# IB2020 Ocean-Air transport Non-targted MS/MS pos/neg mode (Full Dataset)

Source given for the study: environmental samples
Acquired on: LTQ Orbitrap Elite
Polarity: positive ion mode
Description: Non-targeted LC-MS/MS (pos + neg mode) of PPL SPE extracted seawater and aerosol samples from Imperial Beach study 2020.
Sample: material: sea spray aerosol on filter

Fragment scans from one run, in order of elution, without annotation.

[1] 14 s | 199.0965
mass_to_charge=139.0387, intensity=39
mass_to_charge=139.0745, intensity=80
mass_to_charge=153.0546, intensity=41
mass_to_charge=155.0485, intensity=63
mass_to_charge=163.0740, intensity=57
mass_to_charge=171.0795, intensity=76
mass_to_charge=181.0853, intensity=100
mass_to_charge=187.0533, intensity=79
mass_to_charge=193.0641, intensity=99
mass_to_charge=199.0948, intensity=98

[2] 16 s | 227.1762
mass_to_charge=100.1115, intensity=59
mass_to_charge=143.1197, intensity=2
mass_to_charge=153.0175, intensity=2
mass_to_charge=162.8811, intensity=2
mass_to_charge=190.0399, intensity=2
mass_to_charge=195.1000, intensity=2
mass_to_charge=199.0754, intensity=3
mass_to_charge=209.1170, intensity=3
mass_to_charge=209.1643, intensity=44
mass_to_charge=227.1749, intensity=100

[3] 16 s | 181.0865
mass_to_charge=121.0646, intensity=10
mass_to_charge=121.1006, intensity=10
mass_to_charge=135.0434, intensity=7
mass_to_charge=135.0800, intensity=14
mass_to_charge=139.0373, intensity=7
mass_to_charge=139.0752, intensity=17
mass_to_charge=153.0903, intensity=10
mass_to_charge=163.0741, intensity=11
mass_to_charge=163.1123, intensity=14
mass_to_charge=181.0851, intensity=100

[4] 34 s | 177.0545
mass_to_charge=68.9915, intensity=8
mass_to_charge=69.9273, intensity=7
mass_to_charge=70.8870, intensity=7
mass_to_charge=110.9418, intensity=7
mass_to_charge=127.9933, intensity=7
mass_to_charge=159.0790, intensity=14
mass_to_charge=177.0530, intensity=100

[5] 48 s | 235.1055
mass_to_charge=111.0532, intensity=17
mass_to_charge=113.9633, intensity=5
mass_to_charge=131.9737, intensity=7
mass_to_charge=151.0385, intensity=47
mass_to_charge=175.1117, intensity=3
mass_to_charge=189.1274, intensity=3
mass_to_charge=217.0859, intensity=3
mass_to_charge=217.1213, intensity=4
mass_to_charge=217.1577, intensity=3
mass_to_charge=235.1062, intensity=100

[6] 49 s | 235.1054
mass_to_charge=111.0531, intensity=14
mass_to_charge=131.9735, intensity=3
mass_to_charge=151.0384, intensity=39
mass_to_charge=175.0743, intensity=2
mass_to_charge=175.1106, intensity=3
mass_to_charge=217.0831, intensity=3
mass_to_charge=217.1210, intensity=3
mass_to_charge=217.1582, intensity=2
mass_to_charge=227.0124, intensity=4
mass_to_charge=235.1055, intensity=100

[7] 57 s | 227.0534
mass_to_charge=100.1115, intensity=31
mass_to_charge=153.0533, intensity=1
mass_to_charge=167.0699, intensity=1
mass_to_charge=167.0816, intensity=1
mass_to_charge=181.0491, intensity=1
mass_to_charge=181.0847, intensity=1
mass_to_charge=209.0414, intensity=2
mass_to_charge=209.0933, intensity=3
mass_to_charge=209.1642, intensity=20
mass_to_charge=227.0519, intensity=100

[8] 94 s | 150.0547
mass_to_charge=91.0537, intensity=9
mass_to_charge=119.0851, intensity=13
mass_to_charge=132.0439, intensity=100
mass_to_charge=150.0545, intensity=57

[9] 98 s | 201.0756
mass_to_charge=99.0433, intensity=4
mass_to_charge=129.1016, intensity=4
mass_to_charge=137.0594, intensity=21
mass_to_charge=141.0537, intensity=11
mass_to_charge=155.0699, intensity=38
mass_to_charge=165.0541, intensity=20
mass_to_charge=173.0587, intensity=4
mass_to_charge=173.0958, intensity=5
mass_to_charge=183.0649, intensity=14
mass_to_charge=201.0726, intensity=100

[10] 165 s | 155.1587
mass_to_charge=91.0538, intensity=18
mass_to_charge=92.0600, intensity=29
mass_to_charge=109.0644, intensity=3
mass_to_charge=121.0976, intensity=77
mass_to_charge=137.0593, intensity=2
mass_to_charge=155.1586, intensity=100

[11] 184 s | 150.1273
mass_to_charge=91.0537, intensity=28
mass_to_charge=105.0696, intensity=1
mass_to_charge=107.0819, intensity=1
mass_to_charge=119.0850, intensity=41
mass_to_charge=122.0595, intensity=1
mass_to_charge=135.0992, intensity=1
mass_to_charge=150.1254, intensity=100

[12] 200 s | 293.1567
mass_to_charge=105.0331, intensity=3
mass_to_charge=153.1098, intensity=2
mass_to_charge=171.1203, intensity=83
mass_to_charge=172.1237, intensity=5
mass_to_charge=275.1466, intensity=5
mass_to_charge=293.1569, intensity=100

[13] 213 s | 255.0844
mass_to_charge=191.1059, intensity=3
mass_to_charge=195.0623, intensity=100
mass_to_charge=195.1000, intensity=2
mass_to_charge=209.1167, intensity=3
mass_to_charge=219.1009, intensity=4
mass_to_charge=237.1107, intensity=5
mass_to_charge=255.0843, intensity=36

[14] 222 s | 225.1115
mass_to_charge=161.0956, intensity=16
mass_to_charge=163.0724, intensity=15
mass_to_charge=165.0904, intensity=27
mass_to_charge=179.0700, intensity=12
mass_to_charge=179.1062, intensity=33
mass_to_charge=189.0903, intensity=17
mass_to_charge=193.1331, intensity=9
mass_to_charge=207.0649, intensity=13
mass_to_charge=207.1009, intensity=75
mass_to_charge=225.1096, intensity=100

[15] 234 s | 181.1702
mass_to_charge=121.0643, intensity=1
mass_to_charge=135.0800, intensity=1
mass_to_charge=139.0749, intensity=1
mass_to_charge=153.0905, intensity=1
mass_to_charge=163.0749, intensity=1
mass_to_charge=181.1693, intensity=100

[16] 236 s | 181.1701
mass_to_charge=181.0465, intensity=1
mass_to_charge=181.0529, intensity=1
mass_to_charge=181.0766, intensity=44
mass_to_charge=181.0863, intensity=27
mass_to_charge=181.1330, intensity=1
mass_to_charge=181.1404, intensity=2
mass_to_charge=181.1693, intensity=100

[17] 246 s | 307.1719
mass_to_charge=185.1360, intensity=100
mass_to_charge=186.1393, intensity=7
mass_to_charge=307.1728, intensity=81

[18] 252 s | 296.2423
mass_to_charge=234.1540, intensity=68
mass_to_charge=236.0939, intensity=76
mass_to_charge=238.1120, intensity=57
mass_to_charge=250.1086, intensity=59
mass_to_charge=268.0971, intensity=69
mass_to_charge=273.0408, intensity=75
mass_to_charge=278.1042, intensity=73
mass_to_charge=278.1356, intensity=100
mass_to_charge=278.1742, intensity=75
mass_to_charge=278.2105, intensity=51

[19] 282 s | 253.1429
mass_to_charge=189.1266, intensity=11
mass_to_charge=193.0855, intensity=13
mass_to_charge=193.1213, intensity=14
mass_to_charge=195.1009, intensity=16
mass_to_charge=207.1007, intensity=12
mass_to_charge=207.1369, intensity=10
mass_to_charge=217.1218, intensity=13
mass_to_charge=235.0966, intensity=11
mass_to_charge=235.1313, intensity=27
mass_to_charge=253.1395, intensity=100

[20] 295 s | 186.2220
mass_to_charge=130.1586, intensity=1
mass_to_charge=186.2211, intensity=100

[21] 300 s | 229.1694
mass_to_charge=127.1223, intensity=1
mass_to_charge=187.0746, intensity=1
mass_to_charge=187.1112, intensity=1
mass_to_charge=201.0540, intensity=1
mass_to_charge=201.0900, intensity=1
mass_to_charge=201.1264, intensity=1
mass_to_charge=211.0745, intensity=1
mass_to_charge=211.1111, intensity=1
mass_to_charge=229.1694, intensity=100

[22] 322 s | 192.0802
mass_to_charge=146.1033, intensity=1
mass_to_charge=160.0750, intensity=2
mass_to_charge=164.0682, intensity=1
mass_to_charge=164.0804, intensity=2
mass_to_charge=164.1062, intensity=1
mass_to_charge=169.0642, intensity=15
mass_to_charge=192.0774, intensity=100

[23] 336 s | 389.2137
mass_to_charge=343.2087, intensity=3
mass_to_charge=389.2123, intensity=100

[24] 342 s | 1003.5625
mass_to_charge=105.1313, intensity=3
mass_to_charge=257.1543, intensity=3
mass_to_charge=475.2498, intensity=12
mass_to_charge=493.2630, intensity=24
mass_to_charge=521.6596, intensity=3
mass_to_charge=533.2934, intensity=13
mass_to_charge=551.3018, intensity=32
mass_to_charge=609.3347, intensity=3
mass_to_charge=939.2766, intensity=3
mass_to_charge=1003.5613, intensity=100

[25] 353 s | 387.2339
mass_to_charge=387.1447, intensity=1
mass_to_charge=387.1606, intensity=1
mass_to_charge=387.2344, intensity=100
mass_to_charge=387.3087, intensity=1
mass_to_charge=387.3231, intensity=1

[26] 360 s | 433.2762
mass_to_charge=432.2633, intensity=32
mass_to_charge=433.0964, intensity=1
mass_to_charge=433.1815, intensity=2
mass_to_charge=433.2750, intensity=100
mass_to_charge=433.3172, intensity=1
mass_to_charge=433.3612, intensity=1
mass_to_charge=433.3807, intensity=1

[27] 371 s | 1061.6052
mass_to_charge=103.1060, intensity=5
mass_to_charge=475.2464, intensity=8
mass_to_charge=493.2572, intensity=12
mass_to_charge=533.2889, intensity=21
mass_to_charge=551.3007, intensity=47
mass_to_charge=591.3247, intensity=14
mass_to_charge=609.3446, intensity=38
mass_to_charge=667.3698, intensity=6
mass_to_charge=1007.7443, intensity=7
mass_to_charge=1061.6030, intensity=100

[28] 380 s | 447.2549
mass_to_charge=401.2496, intensity=3
mass_to_charge=447.2505, intensity=100

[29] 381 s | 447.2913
mass_to_charge=401.2525, intensity=1
mass_to_charge=447.2979, intensity=100

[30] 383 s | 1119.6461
mass_to_charge=493.2599, intensity=16
mass_to_charge=533.2930, intensity=14
mass_to_charge=534.2928, intensity=6
mass_to_charge=551.3021, intensity=38
mass_to_charge=552.3033, intensity=7
mass_to_charge=591.3329, intensity=18
mass_to_charge=609.3433, intensity=27
mass_to_charge=610.3381, intensity=8
mass_to_charge=667.3765, intensity=9
mass_to_charge=1119.6443, intensity=100
